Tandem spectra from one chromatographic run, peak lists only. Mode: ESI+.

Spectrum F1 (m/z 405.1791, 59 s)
159.031 | 34
167.068 | 42
181.054 | 96
199.065 | 326
217.074 | 999
218.078 | 87
227.060 | 82
235.085 | 354
245.069 | 650
246.071 | 140
263.081 | 383
341.164 | 43

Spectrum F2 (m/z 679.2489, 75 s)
337.103 | 589
338.105 | 121
365.136 | 999
366.139 | 215
367.139 | 51

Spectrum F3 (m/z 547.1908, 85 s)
233.076 | 122
337.105 | 999
338.107 | 177
339.112 | 32

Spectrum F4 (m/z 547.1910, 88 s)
233.077 | 150
234.079 | 20
337.103 | 999
338.108 | 241
339.107 | 50

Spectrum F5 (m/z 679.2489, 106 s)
337.103 | 507
338.109 | 115
365.134 | 999
366.139 | 194
367.144 | 48

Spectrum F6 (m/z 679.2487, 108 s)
337.104 | 553
338.106 | 115
339.113 | 22
365.135 | 999
366.141 | 240
367.141 | 35
622.033 | 27

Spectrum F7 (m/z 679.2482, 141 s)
337.103 | 574
338.106 | 105
365.135 | 999
366.138 | 219

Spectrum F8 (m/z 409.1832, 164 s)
391.192 | 217
407.185 | 110
409.183 | 999

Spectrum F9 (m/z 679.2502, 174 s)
337.102 | 535
338.107 | 154
339.105 | 26
365.134 | 999
366.138 | 263
367.144 | 49

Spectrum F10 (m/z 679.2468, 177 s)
337.101 | 508
338.107 | 121
339.105 | 23
365.133 | 999
366.136 | 240
367.141 | 24

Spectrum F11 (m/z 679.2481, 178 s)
337.102 | 570
338.104 | 119
365.134 | 999
366.138 | 195
367.147 | 44

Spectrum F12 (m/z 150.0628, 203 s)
77.026 | 50
77.041 | 231
95.049 | 240
99.004 | 63
105.034 | 999
106.036 | 112

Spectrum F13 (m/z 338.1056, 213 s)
149.055 | 223
245.068 | 366
263.078 | 270
267.154 | 519
315.148 | 190
320.211 | 210
338.102 | 999

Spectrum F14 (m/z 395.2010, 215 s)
167.069 | 43
193.156 | 41
245.068 | 85
263.082 | 85
379.215 | 39
393.183 | 65
393.224 | 40
395.201 | 999

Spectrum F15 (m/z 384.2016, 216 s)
133.088 | 121
144.079 | 90
245.069 | 83
249.142 | 77
277.094 | 111
381.190 | 283
381.693 | 142
382.215 | 98
384.201 | 999

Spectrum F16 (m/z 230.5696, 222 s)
56.968 | 29
77.039 | 65
95.049 | 99
100.990 | 36
105.034 | 994
106.037 | 89
117.001 | 30
119.002 | 38
137.011 | 29
145.016 | 38
149.059 | 582
150.062 | 105
160.990 | 169
163.027 | 68
179.000 | 381
180.003 | 30
181.039 | 44
197.010 | 659
198.014 | 69
215.021 | 999
216.024 | 94
217.024 | 24

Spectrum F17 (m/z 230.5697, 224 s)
56.969 | 38
77.039 | 53
95.049 | 135
100.992 | 27
105.033 | 999
106.037 | 113
117.000 | 25
119.001 | 44
137.011 | 20
145.015 | 31
149.059 | 482
150.063 | 88
160.990 | 157
163.027 | 58
179.000 | 300
180.002 | 24
181.035 | 26
197.010 | 555
198.013 | 50
215.020 | 785
216.024 | 63

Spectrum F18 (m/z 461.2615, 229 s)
73.029 | 42
89.061 | 153
102.066 | 57
133.085 | 329
144.074 | 45
155.101 | 40
166.091 | 34
167.109 | 35
177.111 | 142
197.011 | 37
215.023 | 41
233.076 | 384
234.070 | 46
249.106 | 34
249.143 | 146
250.149 | 37
251.160 | 999
252.163 | 156
253.138 | 77
267.054 | 43
285.057 | 45
459.243 | 71

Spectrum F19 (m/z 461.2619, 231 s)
89.060 | 74
133.086 | 183
149.060 | 76
177.110 | 61
197.003 | 78
215.021 | 65
233.075 | 999
234.077 | 72
245.068 | 51
249.107 | 67
249.146 | 516
250.149 | 66
251.158 | 452
252.166 | 84
279.086 | 53
285.074 | 60
331.137 | 46

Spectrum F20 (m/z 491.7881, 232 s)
89.060 | 711
102.067 | 288
133.086 | 999
144.076 | 955
149.061 | 302
166.088 | 262
177.113 | 924
188.103 | 224
197.008 | 227
215.020 | 311
233.075 | 400
240.113 | 253
267.049 | 296
267.144 | 311
279.144 | 584
281.135 | 374
285.061 | 596
301.097 | 273
303.032 | 227
319.112 | 291
469.240 | 276
490.235 | 273

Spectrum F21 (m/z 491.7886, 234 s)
89.061 | 456
102.069 | 193
133.084 | 999
144.074 | 110
146.088 | 98
177.112 | 322
215.020 | 132
233.070 | 136
240.110 | 165
249.110 | 118
265.142 | 133
267.051 | 191
277.099 | 91
279.132 | 147
281.136 | 168
283.151 | 160
285.060 | 176
303.027 | 144
334.097 | 109
469.745 | 105

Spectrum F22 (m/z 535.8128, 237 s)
89.060 | 635
105.033 | 82
124.078 | 99
133.085 | 999
144.078 | 474
166.089 | 264
177.111 | 356
188.096 | 97
221.141 | 102
233.077 | 126
251.078 | 88
311.078 | 120
323.140 | 85
337.099 | 192
338.104 | 84
463.245 | 80
533.286 | 79
534.228 | 118

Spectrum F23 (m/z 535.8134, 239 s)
80.055 | 157
89.060 | 423
102.067 | 520
133.085 | 999
144.076 | 324
166.090 | 239
177.112 | 593
188.101 | 181
215.024 | 125
261.103 | 140
279.092 | 148
325.122 | 204
335.186 | 130
337.099 | 287
533.264 | 204
534.291 | 187

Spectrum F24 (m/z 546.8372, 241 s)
89.060 | 29
133.084 | 51
163.039 | 35
177.110 | 30
233.077 | 120
234.081 | 22
337.101 | 999
338.105 | 191
339.110 | 25

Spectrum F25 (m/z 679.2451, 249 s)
181.047 | 51
337.102 | 493
338.107 | 105
365.132 | 999
365.189 | 55
366.137 | 232
367.141 | 49
367.200 | 50
633.210 | 22

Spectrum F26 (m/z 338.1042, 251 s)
105.036 | 278
158.994 | 186
170.068 | 171
181.135 | 179
197.016 | 203
215.020 | 350
285.068 | 186
336.196 | 257
338.103 | 999

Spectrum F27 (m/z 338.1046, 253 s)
105.034 | 192
146.077 | 141
149.059 | 148
197.007 | 174
215.021 | 222
336.179 | 294
338.101 | 999

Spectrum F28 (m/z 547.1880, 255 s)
233.076 | 145
234.081 | 24
337.102 | 999
338.104 | 196
339.107 | 23

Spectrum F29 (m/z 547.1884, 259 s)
233.076 | 159
234.079 | 23
335.179 | 34
337.101 | 999
338.103 | 177

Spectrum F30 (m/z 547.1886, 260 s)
133.085 | 22
233.076 | 184
234.079 | 22
335.181 | 58
337.101 | 999
338.106 | 245

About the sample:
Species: Homo sapiens
Instrument: maXis
Preparation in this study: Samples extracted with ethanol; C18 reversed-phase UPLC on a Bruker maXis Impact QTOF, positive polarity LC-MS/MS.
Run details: material: skin swab; clinical group: healthy late preterm infant; method: C18 RP-UPLC maXis Impact positive mode
Keywords: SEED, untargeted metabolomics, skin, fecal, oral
